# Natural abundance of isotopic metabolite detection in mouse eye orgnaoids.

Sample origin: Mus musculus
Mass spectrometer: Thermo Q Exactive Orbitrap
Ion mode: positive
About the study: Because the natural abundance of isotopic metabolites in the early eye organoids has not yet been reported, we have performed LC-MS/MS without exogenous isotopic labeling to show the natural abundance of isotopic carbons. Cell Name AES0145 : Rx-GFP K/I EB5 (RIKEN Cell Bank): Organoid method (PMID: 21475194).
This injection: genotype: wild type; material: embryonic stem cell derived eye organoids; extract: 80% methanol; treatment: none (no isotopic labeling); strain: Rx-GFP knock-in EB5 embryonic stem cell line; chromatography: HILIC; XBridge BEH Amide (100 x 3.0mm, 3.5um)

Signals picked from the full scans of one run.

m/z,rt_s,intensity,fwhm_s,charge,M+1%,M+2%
890.9373,858,1.8e5,53,-,-,-
105.0041,858,1.7e5,19,-,-,-
64.0215,858,1.5e5,8,-,-,-
219.0628,858,1.4e5,18,-,-,-
468.9456,858,9.7e4,13,-,-,-
203.0765,858,9.6e4,26,-,-,-
664.9955,858,9.5e4,44,-,-,-
518.9905,858,8.3e4,15,-,-,-
682.0185,858,7.0e4,15,-,-,-
105.0458,860,2.5e5,52,-,-,-
814.9948,860,1.7e5,29,-,-,-
380.0274,860,1.2e5,44,-,-,-
129.1020,860,1.2e5,40,-,-,-
143.0813,860,7.9e4,18,-,-,-
485.9856,863,3.3e5,69,-,-,-
269.0218,863,2.5e5,81,-,-,-
662.4724,863,2.2e5,163,-,-,-
217.1044,863,1.4e5,56,-,-,-
572.9650,863,1.0e5,32,-,-,-
791.0230,863,1.0e5,53,-,-,-
266.9226,863,9.9e4,23,-,-,-
120.0806,863,9.2e4,18,-,-,-
328.9535,863,7.6e4,16,-,-,-
579.9688,864,6.9e5,127,-,-,-
228.9920,864,2.3e5,160,-,-,-
268.9701,864,2.0e5,10,-,-,-
217.0921,864,1.5e5,48,-,-,-
867.4778,864,1.5e5,63,-,-,-
773.9959,864,1.4e5,61,-,-,-
543.9808,864,1.3e5,68,-,-,-
744.9764,864,1.2e5,16,-,-,-
193.1190,864,1.1e5,35,-,-,-
136.0757,864,1.1e5,29,-,-,-
490.0621,864,1.1e5,15,-,-,-
148.0875,864,8.3e4,15,-,-,-
64.0139,866,4.9e5,11,-,-,-
826.4768,866,1.5e5,60,-,-,-
187.0635,866,1.1e5,26,-,-,-
163.0531,866,1.1e5,45,-,-,-
227.1754,866,1.0e5,32,-,-,-
